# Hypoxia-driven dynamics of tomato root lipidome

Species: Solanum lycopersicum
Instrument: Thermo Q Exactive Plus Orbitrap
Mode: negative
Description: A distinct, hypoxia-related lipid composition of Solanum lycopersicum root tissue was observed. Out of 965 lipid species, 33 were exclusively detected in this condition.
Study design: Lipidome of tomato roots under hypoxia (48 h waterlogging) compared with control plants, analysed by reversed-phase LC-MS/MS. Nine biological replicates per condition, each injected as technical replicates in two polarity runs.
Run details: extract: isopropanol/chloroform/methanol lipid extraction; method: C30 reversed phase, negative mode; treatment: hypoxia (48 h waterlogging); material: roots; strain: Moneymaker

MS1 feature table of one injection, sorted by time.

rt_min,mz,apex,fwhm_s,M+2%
28.53,160.8916,1.5e5,8,-
28.53,192.8557,1.5e5,9,-
28.53,264.9343,1.5e5,16,-
28.53,188.8870,1.4e5,16,-
28.53,213.8465,1.4e5,8,-
28.53,216.8479,1.4e5,8,-
28.53,167.8332,1.4e5,8,-
28.53,192.8777,1.3e5,6,-
28.53,177.8591,1.3e5,8,-
28.53,189.8881,1.3e5,8,-
28.53,285.0315,1.2e5,89,-
28.53,194.8825,1.2e5,6,-
28.53,100.9446,1.2e5,14,-
28.53,132.8989,1.2e5,6,-
28.53,164.8880,1.2e5,6,-
28.53,251.8850,1.1e5,8,-
28.53,178.8580,1.1e5,8,-
28.53,397.8886,1.1e5,22,-
28.53,161.8928,1.1e5,8,-
28.53,214.9086,1.0e5,45,-
28.53,152.8855,1.0e5,6,-
28.53,164.8943,1.0e5,8,-
28.53,192.8895,9.7e4,9,-
28.53,137.8905,9.7e4,6,-
28.53,246.8523,9.6e4,90,-
28.53,162.8873,9.4e4,8,-
28.53,225.0610,9.2e4,16,-
28.53,158.8921,9.1e4,8,-
28.53,119.9456,9.0e4,6,-
28.53,173.8681,8.6e4,6,-
28.53,310.9240,8.5e4,8,-
28.53,455.8474,8.5e4,13,-
28.53,186.8871,8.4e4,10,-
28.53,176.8580,8.2e4,9,-
28.53,192.8818,8.1e4,6,-
28.53,292.9559,8.0e4,8,-
28.53,316.9476,7.9e4,14,-
28.53,377.8313,7.8e4,8,-
28.53,329.9016,7.7e4,8,-
28.53,256.9062,7.7e4,6,-
28.53,182.8605,7.6e4,8,-
28.53,127.0363,7.6e4,6,-
28.53,158.8892,7.5e4,6,-
28.53,270.8697,7.4e4,10,-
28.53,230.9311,6.8e4,12,-
28.53,245.8502,6.8e4,8,-
28.53,182.8560,6.8e4,8,-
28.53,183.8970,6.7e4,16,-
28.53,234.9291,6.7e4,12,-
28.53,161.8884,6.7e4,8,-
28.53,160.9782,6.5e4,31,-
28.53,194.8528,6.4e4,17,-
28.53,201.8582,6.3e4,6,-
28.53,179.8593,6.2e4,8,-
28.53,333.9380,6.1e4,8,-
28.53,172.9403,6.1e4,16,-
28.53,274.8958,6.0e4,8,-
28.56,154.9725,3.2e5,93,-
28.56,145.0494,2.7e5,204,-
28.56,172.8291,1.6e5,14,40
28.56,321.8695,1.3e5,19,-
28.56,175.9803,1.3e5,8,-
28.56,211.8456,9.8e4,12,-
28.56,236.9207,8.2e4,33,-
28.56,296.8930,7.7e4,28,-
28.56,250.8469,7.4e4,34,-
28.59,280.8982,5.0e5,84,-
28.59,781.7443,4.7e5,6,-
28.59,272.0194,1.5e5,137,-
28.69,112.9805,1.9e5,27,-
28.69,250.9645,7.1e4,84,-
28.72,951.8746,1.1e5,9,18
28.79,865.8017,1.2e5,5,-
28.80,348.8856,1.1e5,111,-
28.86,112.9454,1.9e5,40,-
28.88,227.9814,2.4e5,654,-
28.88,112.9802,1.9e5,22,-
28.88,965.8909,7.6e4,8,-
28.96,879.8172,6.7e4,6,-
28.98,867.8173,7.9e4,4,-
29.03,979.9061,2.7e5,8,29
29.09,112.9802,2.0e5,33,-
29.09,112.9461,1.7e5,33,-
29.15,117.9350,2.8e5,14,-
29.15,289.8662,2.4e5,612,-
29.17,433.3686,4.1e5,46,-
29.17,145.0495,2.3e5,81,-
29.20,993.9221,2.0e5,6,-
29.20,113.0221,1.4e5,24,-
29.23,821.7758,1.1e5,7,-
29.25,849.8069,1.1e5,8,-
29.34,113.0230,2.1e5,13,-
29.42,112.9448,1.8e5,8,-
29.45,100.9321,5.5e5,7,-
29.45,112.9801,1.6e5,26,-
29.49,113.0230,2.0e5,10,-
29.51,868.8493,1.7e5,31,22
29.51,965.8158,1.3e5,6,-
29.56,849.8070,5.5e5,6,-
29.59,911.8805,1.0e5,32,-
29.66,113.0232,2.1e5,6,-
29.66,112.9802,1.7e5,54,-
29.66,150.8884,1.1e5,113,-
29.66,179.8594,7.5e4,144,-
29.69,865.8382,4.7e5,8,18
29.74,117.9350,2.9e5,24,-
29.86,877.8379,7.7e4,5,-
29.95,112.9460,1.7e5,19,-
29.98,112.9809,1.5e5,14,-
29.98,893.8694,6.7e4,8,-
30.01,117.9350,3.2e5,16,-
30.01,176.8582,1.1e5,145,-
30.12,907.8852,1.7e5,6,-
30.26,117.9350,3.7e5,19,-
30.26,887.9160,6.2e4,6,-
30.28,112.9446,1.6e5,21,-
30.28,182.8559,6.8e4,117,-
30.31,112.9801,2.0e5,25,-
30.40,179.8396,1.3e5,104,-
30.46,177.8591,1.5e5,136,-
30.46,181.8366,1.2e5,94,-
30.48,180.8586,2.3e5,143,-
30.48,201.8014,1.8e5,83,-
30.48,216.8480,1.6e5,99,-
30.48,178.8581,1.4e5,154,-
30.48,213.8465,1.4e5,143,-
30.48,212.8452,1.2e5,93,-
30.51,208.8482,5.2e5,163,-
30.51,214.8510,4.5e5,144,-
30.51,211.8502,3.4e5,147,-
30.51,113.0228,2.4e5,17,-
30.51,174.8600,1.6e5,112,-
30.51,211.8456,1.1e5,99,-
30.51,137.0232,9.7e4,880,-
30.51,182.8606,9.0e4,129,-
30.54,117.9350,4.6e5,16,-
30.54,214.8459,3.2e5,146,-
30.54,193.8148,1.0e5,65,-
30.54,241.7577,8.8e4,82,-
30.54,186.1127,8.3e4,483,-
30.54,139.0058,6.3e4,317,-
30.61,119.1064,1.0e5,637,-
30.61,165.0183,6.9e4,137,-
30.64,299.9190,1.6e5,355,-
30.69,112.9803,1.8e5,21,-
30.69,112.9446,1.7e5,12,-
30.69,367.9064,6.4e4,157,-
30.69,160.8408,6.4e4,91,-
30.69,162.8380,6.2e4,110,-
30.76,112.9802,1.7e5,21,-
30.79,113.0234,2.2e5,11,-
30.90,117.9349,4.6e5,21,-
30.90,116.9195,4.4e5,14,-
30.90,113.0224,1.9e5,8,-
30.92,112.9449,1.8e5,8,-
30.97,112.9798,1.8e5,6,-
30.99,212.8452,9.2e4,26,-
31.07,113.0230,2.3e5,12,-
31.10,112.9801,1.8e5,28,-
31.20,275.8241,2.2e5,159,-
31.28,194.0815,1.9e5,751,-
31.35,134.9205,6.5e4,13,-
31.42,319.8171,3.2e5,142,103
31.44,334.8547,2.0e5,269,-
31.47,112.9804,1.7e5,37,-
31.59,338.8576,1.3e5,218,-
31.59,112.9441,1.0e5,13,-
31.59,212.8452,8.4e4,117,-
31.59,258.8756,7.5e4,345,-
31.59,134.9205,6.9e4,15,-
31.61,332.8549,1.2e5,113,-
31.64,112.9803,1.9e5,41,-
31.64,130.9277,1.2e5,64,-
31.69,150.8884,1.3e5,108,-
31.69,146.9265,6.7e4,299,-
31.72,336.8556,3.3e5,157,-
31.72,122.0233,7.5e4,720,-
31.74,156.9799,4.3e5,430,-
31.74,114.9327,2.8e5,88,-
31.74,135.8935,1.4e5,413,-
31.74,323.8112,1.1e5,125,-
31.74,158.9677,6.4e4,35,-
31.74,239.1286,5.9e4,63,-
31.77,136.8904,3.9e5,380,-
31.77,333.8559,2.1e5,266,-
31.77,330.8569,1.9e5,228,-
31.77,335.8560,1.7e5,185,-
31.77,131.9143,1.4e5,141,-
31.77,232.9863,1.3e5,318,-
31.77,160.9782,9.3e4,351,-
31.77,134.9204,6.1e4,8,-
31.79,273.8272,2.4e5,165,-
31.79,142.9278,2.3e5,85,-
31.79,113.0240,1.3e5,5,-
31.84,117.9177,1.8e5,217,-
31.87,113.0227,2.4e5,21,-
31.87,112.9804,2.0e5,36,-
31.87,132.8990,6.3e4,312,-
31.89,145.9224,5.6e5,206,-
31.89,113.9248,2.8e5,93,-
